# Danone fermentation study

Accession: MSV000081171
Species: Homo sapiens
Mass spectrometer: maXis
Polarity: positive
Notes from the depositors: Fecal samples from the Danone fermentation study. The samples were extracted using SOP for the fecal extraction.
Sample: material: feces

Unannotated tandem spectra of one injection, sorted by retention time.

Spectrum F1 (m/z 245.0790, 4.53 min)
81.053: 2
81.071: 6
93.070: 2
100.077: 2
105.035: 2
149.024: 3
154.939: 2
161.074: 2
164.073: 2
173.043: 2
175.028: 3
175.055: 2
175.096: 2
176.071: 2
181.039: 4
188.100: 2
191.103: 3
200.111: 4
203.104: 5
206.112: 2
215.120: 10
224.127: 22
233.104: 2
233.129: 10
233.227: 2
234.115: 3
234.138: 3
235.119: 3
238.051: 2
239.181: 2
241.127: 2
242.085: 4
242.135: 25
243.141: 8
245.080: 100

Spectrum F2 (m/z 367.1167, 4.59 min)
215.024: 4
233.077: 7
357.000: 4
365.137: 100
365.225: 5
367.118: 23

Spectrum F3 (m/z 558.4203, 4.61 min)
87.041: 13
117.087: 49
121.102: 15
127.108: 16
149.136: 14
159.127: 16
175.133: 84
199.107: 14
201.125: 13
223.019: 13
227.087: 22
231.169: 15
233.173: 24
234.081: 14
245.087: 16
317.168: 21
322.121: 13
322.947: 13
329.181: 18
337.106: 46
351.183: 22
353.111: 35
365.040: 13
369.193: 14
377.025: 15
382.278: 17
433.132: 17
436.696: 16
446.199: 16
453.168: 13
483.221: 23
486.225: 17
518.951: 13
541.392: 100
542.404: 17
558.426: 72

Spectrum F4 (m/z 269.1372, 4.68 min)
91.049: 7
93.070: 9
109.098: 9
123.078: 5
124.109: 4
139.002: 12
149.131: 5
154.137: 5
155.045: 5
157.010: 5
163.025: 8
165.992: 4
177.082: 5
197.055: 5
201.048: 5
215.018: 14
221.157: 8
223.081: 4
229.077: 9
233.189: 11
251.194: 6
252.153: 6
260.151: 11
261.015: 5
267.126: 5
267.158: 7
269.134: 100

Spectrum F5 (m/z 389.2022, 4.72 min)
140.005: 11
154.004: 19
163.008: 17
182.035: 15
183.035: 4
191.041: 7
201.043: 8
209.002: 4
210.066: 21
219.056: 12
237.065: 7
238.097: 50
247.107: 5
265.061: 5
266.129: 100
267.130: 5
306.999: 7
321.125: 10
363.058: 5

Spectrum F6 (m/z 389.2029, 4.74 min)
105.031: 7
126.975: 4
127.015: 4
140.005: 16
149.010: 8
149.060: 4
154.002: 18
163.007: 19
168.038: 4
172.986: 3
182.031: 10
191.039: 11
197.013: 4
203.067: 3
210.064: 23
219.069: 6
220.071: 3
237.059: 5
238.098: 37
238.855: 4
266.068: 3
266.130: 100
267.139: 5
268.121: 6
303.119: 4
307.002: 9
321.130: 4
322.051: 3
322.127: 4
363.062: 5
370.302: 4
387.192: 4

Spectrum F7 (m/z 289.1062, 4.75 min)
79.055: 10
95.085: 8
97.057: 5
99.080: 6
111.115: 9
136.048: 8
139.004: 9
139.038: 9
141.087: 9
150.128: 7
150.983: 7
166.067: 9
167.040: 6
168.098: 10
169.054: 6
169.122: 6
171.117: 6
174.088: 9
185.135: 7
191.971: 7
193.103: 7
202.045: 6
212.987: 5
225.109: 5
234.090: 11
235.206: 10
236.210: 14
243.028: 7
258.126: 7
265.066: 6
266.935: 7
283.021: 11
287.119: 7
289.107: 100

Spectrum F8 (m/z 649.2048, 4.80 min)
335.089: 30
336.094: 7
337.105: 100
338.112: 13

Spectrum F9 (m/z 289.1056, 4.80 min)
83.085: 6
85.063: 3
114.061: 5
118.065: 7
121.064: 8
123.111: 3
135.083: 5
139.111: 6
172.941: 5
174.052: 6
179.007: 4
190.958: 9
191.020: 5
191.085: 5
196.099: 4
197.050: 3
201.113: 3
207.053: 3
222.119: 6
230.098: 6
242.125: 3
244.130: 5
250.141: 5
253.197: 8
255.112: 5
267.098: 4
271.223: 6
285.063: 10
287.204: 5
289.105: 100

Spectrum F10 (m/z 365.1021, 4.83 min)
95.015: 45
95.050: 40
135.022: 74
135.044: 31
139.001: 45
147.033: 40
153.032: 35
155.166: 38
160.994: 40
161.177: 34
163.113: 95
165.083: 49
167.137: 37
177.061: 43
180.087: 32
180.185: 45
188.109: 37
191.087: 34
191.110: 35
237.139: 35
243.101: 92
247.146: 45
263.079: 34
264.103: 42
284.164: 40
287.067: 35
291.122: 34
313.101: 37
316.102: 40
337.199: 48
341.135: 37
345.140: 34
346.284: 37
348.264: 62
363.148: 45
363.213: 100

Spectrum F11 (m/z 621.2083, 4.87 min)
307.095: 100
307.192: 4
308.098: 19
309.100: 4
337.106: 23
338.110: 8
585.347: 3
619.388: 4

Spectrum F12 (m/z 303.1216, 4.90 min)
91.056: 3
106.035: 4
111.044: 3
113.056: 6
127.040: 4
130.067: 7
133.060: 3
149.061: 3
159.116: 6
164.078: 6
165.059: 4
167.106: 4
178.993: 4
183.038: 4
190.090: 3
207.105: 3
211.109: 3
215.023: 6
223.051: 3
224.176: 4
237.185: 4
238.251: 3
246.086: 4
251.233: 4
255.131: 3
256.171: 4
256.919: 5
268.267: 3
282.741: 5
288.100: 4
288.202: 3
288.247: 3
289.166: 4
295.141: 4
301.176: 7
303.124: 100

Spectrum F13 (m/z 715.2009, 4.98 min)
149.057: 10
156.099: 4
217.048: 50
218.049: 8
365.137: 17
366.088: 4
366.136: 4
369.096: 100
370.097: 23
371.109: 3
712.287: 4
713.285: 4

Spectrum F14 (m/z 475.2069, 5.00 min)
84.088: 6
89.060: 13
105.035: 12
116.068: 7
117.092: 14
145.106: 6
149.023: 40
149.065: 22
150.028: 5
161.038: 10
161.135: 6
163.077: 100
163.121: 7
164.080: 8
193.086: 11
212.101: 7
215.143: 8
221.116: 6
223.097: 8
233.155: 7
257.097: 9
261.111: 10
262.109: 15
267.167: 8
295.118: 9
296.119: 5
296.147: 7
349.062: 7
355.172: 27
359.116: 7
415.185: 8
439.227: 9
473.214: 7
473.253: 6
473.301: 9
475.209: 58

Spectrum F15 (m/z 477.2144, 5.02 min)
99.115: 5
117.089: 8
118.921: 4
127.081: 5
145.108: 5
149.027: 15
149.060: 15
161.040: 16
163.075: 51
164.079: 8
179.011: 7
193.079: 5
233.081: 5
237.076: 7
261.109: 6
265.140: 7
285.018: 4
295.124: 7
312.158: 5
355.170: 15
360.103: 7
361.127: 15
415.181: 13
425.248: 4
425.890: 5
434.236: 5
436.283: 5
438.204: 7
447.032: 5
459.056: 4
475.202: 46
475.273: 9
475.317: 9
475.394: 4
475.444: 6
477.212: 100

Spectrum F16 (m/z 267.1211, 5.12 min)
85.063: 6
95.045: 4
97.052: 4
107.082: 3
113.095: 3
125.100: 5
128.986: 4
131.974: 3
135.083: 3
147.107: 3
151.115: 3
153.052: 4
158.062: 3
160.994: 4
163.031: 3
163.113: 4
174.996: 4
183.139: 3
190.052: 3
191.037: 6
197.014: 3
205.193: 6
211.056: 6
211.930: 5
216.017: 4
221.183: 4
223.159: 3
224.086: 3
228.042: 4
249.151: 6
249.178: 4
262.064: 3
267.120: 100

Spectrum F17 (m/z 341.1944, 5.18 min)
83.085: 2
85.056: 2
97.098: 2
100.090: 2
105.032: 15
123.115: 2
130.048: 2
149.056: 2
155.104: 2
161.012: 2
163.076: 45
164.085: 2
167.069: 1
172.112: 2
175.044: 2
179.141: 1
234.069: 2
255.111: 2
269.135: 3
272.008: 2
285.120: 2
295.130: 2
295.238: 2
318.201: 1
318.931: 1
322.251: 1
323.231: 2
333.252: 3
337.903: 2
339.073: 2
339.113: 8
341.193: 100

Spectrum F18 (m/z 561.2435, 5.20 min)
163.073: 5
168.122: 4
183.121: 4
187.056: 4
205.105: 4
217.193: 4
230.988: 4
247.088: 5
249.106: 5
258.131: 5
259.115: 4
265.136: 4
278.159: 6
318.314: 8
321.107: 5
321.170: 7
331.193: 5
337.099: 6
345.200: 4
355.127: 5
369.188: 6
369.236: 4
371.228: 4
381.168: 5
387.209: 5
441.188: 5
442.211: 5
443.260: 5
448.051: 5
459.336: 5
501.161: 4
501.213: 17
527.309: 5
549.309: 5
559.330: 9
561.243: 100

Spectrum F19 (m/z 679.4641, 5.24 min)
105.035: 2
126.054: 2
149.058: 2
160.992: 2
217.119: 3
255.293: 3
312.138: 3
313.122: 2
318.292: 2
319.155: 3
335.215: 4
337.102: 25
338.113: 4
339.104: 3
350.944: 2
363.117: 3
364.138: 4
365.084: 2
365.136: 67
366.138: 13
367.209: 3
381.132: 6
429.219: 2
502.999: 2
616.831: 2
677.451: 5
679.459: 100

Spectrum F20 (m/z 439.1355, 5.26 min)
84.045: 7
87.046: 5
89.052: 6
100.112: 5
115.054: 6
115.096: 8
117.067: 5
119.088: 7
124.040: 6
140.149: 5
141.077: 6
143.109: 7
149.059: 14
161.135: 5
163.070: 5
168.096: 5
196.114: 8
233.089: 9
239.145: 5
260.137: 6
274.175: 8
285.193: 6
286.216: 7
325.226: 7
334.099: 12
339.170: 9
361.273: 5
397.307: 5
399.084: 13
402.232: 8
404.247: 6
421.187: 7
421.333: 6
423.330: 7
437.254: 5
439.138: 100

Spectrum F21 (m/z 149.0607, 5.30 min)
77.038: 1
105.033: 36
106.037: 2
149.060: 100

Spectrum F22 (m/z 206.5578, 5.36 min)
95.050: 6
105.033: 100
105.070: 4
106.036: 5
124.088: 14
132.974: 4
146.972: 3
148.090: 4
160.991: 23
165.108: 10
166.102: 6
179.000: 17
185.993: 8
195.047: 5
196.120: 6
197.012: 16
198.016: 4
204.058: 27

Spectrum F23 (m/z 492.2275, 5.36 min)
105.034: 9
149.060: 23
160.992: 4
179.003: 6
197.014: 5
215.024: 5
285.068: 3
334.098: 100
335.101: 12
371.081: 5
389.089: 3
475.107: 12
476.108: 4

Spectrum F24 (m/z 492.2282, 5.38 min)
105.033: 11
149.060: 23
160.993: 3
179.002: 6
197.014: 8
215.024: 5
334.098: 100
335.100: 11
371.081: 4
475.108: 11

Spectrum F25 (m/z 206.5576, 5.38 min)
77.035: 3
95.052: 5
105.033: 100
106.037: 18
148.085: 14
153.089: 4
156.148: 9
160.980: 4
161.988: 4
165.112: 19
166.062: 6
169.000: 6
179.000: 8
180.008: 3
195.013: 11
195.061: 5
197.014: 23
201.001: 4
201.021: 4
204.056: 7

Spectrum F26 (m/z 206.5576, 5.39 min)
83.059: 10
84.958: 8
95.047: 8
105.034: 100
109.100: 7
123.116: 5
148.089: 12
150.963: 5
150.998: 9
160.994: 20
163.028: 5
164.090: 5
164.952: 10
165.085: 7
165.114: 22
166.107: 8
168.994: 6
176.998: 5
179.002: 19
195.049: 14
197.010: 18
204.057: 13

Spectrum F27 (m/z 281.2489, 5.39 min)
81.070: 29
83.088: 54
93.071: 52
95.086: 100
97.064: 32
97.104: 30
109.098: 40
121.088: 32
121.109: 45
123.114: 44
125.128: 32
133.063: 37
135.117: 82
147.117: 49
149.057: 34
150.144: 41
153.132: 33
155.109: 68
175.149: 52
178.997: 40
179.152: 49
180.155: 32
197.159: 35
204.183: 39
207.113: 57
221.188: 40
223.149: 40
253.194: 30
262.227: 45
263.232: 91
264.267: 38
267.061: 61
272.120: 46
279.158: 39
279.228: 43
281.249: 51

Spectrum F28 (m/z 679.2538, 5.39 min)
337.106: 51
338.107: 10
339.112: 4
365.137: 100
366.139: 22
677.446: 12

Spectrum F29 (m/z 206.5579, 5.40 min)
81.028: 3
83.065: 6
85.028: 4
90.949: 4
95.048: 10
100.111: 7
105.034: 100
106.036: 15
124.088: 12
126.987: 4
134.971: 4
150.956: 4
150.981: 5
160.991: 5
161.993: 5
165.119: 6
178.787: 3
179.002: 21
187.003: 5
194.055: 4
195.053: 30
197.015: 23
198.024: 3
204.054: 4

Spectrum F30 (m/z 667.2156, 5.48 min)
233.080: 5
337.106: 100
338.108: 20
339.252: 12
353.100: 10
355.216: 5
373.227: 8
391.238: 3

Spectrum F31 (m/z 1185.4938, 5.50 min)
143.049: 1
181.102: 1
193.104: 2
207.117: 1
209.111: 1
219.117: 1
259.149: 1
273.170: 1
303.168: 1
383.237: 2
443.260: 1
503.281: 2
504.279: 1
521.297: 1
624.327: 1
705.325: 1
706.333: 1
765.344: 3
825.366: 2
826.371: 1
885.379: 1
885.408: 1
886.391: 2
945.407: 4
1005.439: 3
1006.419: 2
1007.416: 1
1007.471: 1
1065.455: 6
1066.472: 5
1125.467: 8
1126.468: 6
1127.490: 1
1181.534: 2
1182.534: 2
1185.496: 100

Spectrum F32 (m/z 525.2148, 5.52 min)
89.058: 2
105.031: 3
133.088: 2
149.060: 6
149.136: 2
157.083: 6
161.092: 1
163.073: 2
169.051: 1
182.145: 1
191.074: 2
209.086: 1
230.197: 1
261.112: 6
262.028: 1
262.106: 1
269.129: 1
271.066: 1
283.141: 1
305.103: 11
306.106: 2
306.931: 1
337.104: 1
403.174: 3
403.211: 1
404.176: 1
409.121: 5
415.284: 2
461.153: 2
472.271: 1
476.123: 1
507.348: 2
515.024: 2
523.222: 1
523.343: 1
525.207: 100

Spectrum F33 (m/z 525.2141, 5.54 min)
89.063: 1
105.038: 4
119.087: 2
121.107: 1
149.058: 4
157.084: 6
165.092: 2
189.020: 2
194.027: 1
197.013: 2
251.084: 1
251.134: 1
253.148: 2
261.077: 2
261.106: 11
261.186: 2
264.145: 1
269.084: 2
287.093: 2
305.099: 18
313.063: 1
319.199: 1
330.124: 1
357.154: 2
361.309: 1
377.278: 1
403.173: 6
404.217: 1
409.068: 1
409.127: 11
463.381: 1
491.406: 1
510.614: 1
523.209: 1
523.287: 2
525.209: 100

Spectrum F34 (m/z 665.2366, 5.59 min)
337.106: 41
338.108: 6
351.122: 100
352.125: 18

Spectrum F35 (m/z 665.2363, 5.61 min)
337.106: 57
338.109: 15
351.122: 100
352.125: 16

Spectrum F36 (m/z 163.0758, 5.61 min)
90.921: 2
91.055: 2
103.020: 2
105.034: 24
106.039: 1
119.050: 28
120.054: 5
124.090: 2
163.077: 100

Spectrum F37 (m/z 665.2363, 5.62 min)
337.105: 77
338.110: 14
351.121: 100
352.124: 21
353.127: 4

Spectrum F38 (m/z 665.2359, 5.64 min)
133.088: 3
335.124: 4
337.106: 71
338.109: 13
351.121: 100
352.125: 20
353.126: 4
663.428: 5

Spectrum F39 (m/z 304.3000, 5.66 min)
91.053: 22
92.061: 6
99.082: 5
102.054: 3
105.032: 4
113.047: 5
115.053: 5
148.075: 3
149.062: 15
161.094: 5
166.053: 5
166.089: 4
189.120: 5
197.117: 8
201.072: 3
206.116: 6
211.153: 7
212.234: 26
215.174: 4
217.153: 6
218.086: 5
242.293: 5
254.024: 4
282.970: 7
286.147: 4
287.209: 3
290.141: 5
295.685: 9
302.216: 8
304.302: 100

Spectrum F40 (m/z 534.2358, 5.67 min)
89.060: 3
95.049: 3
105.032: 4
105.047: 3
113.059: 4
119.085: 3
133.088: 4
149.061: 100
150.063: 10
193.086: 23
307.116: 26
308.118: 9
351.152: 4
517.200: 5
531.367: 6
534.232: 7
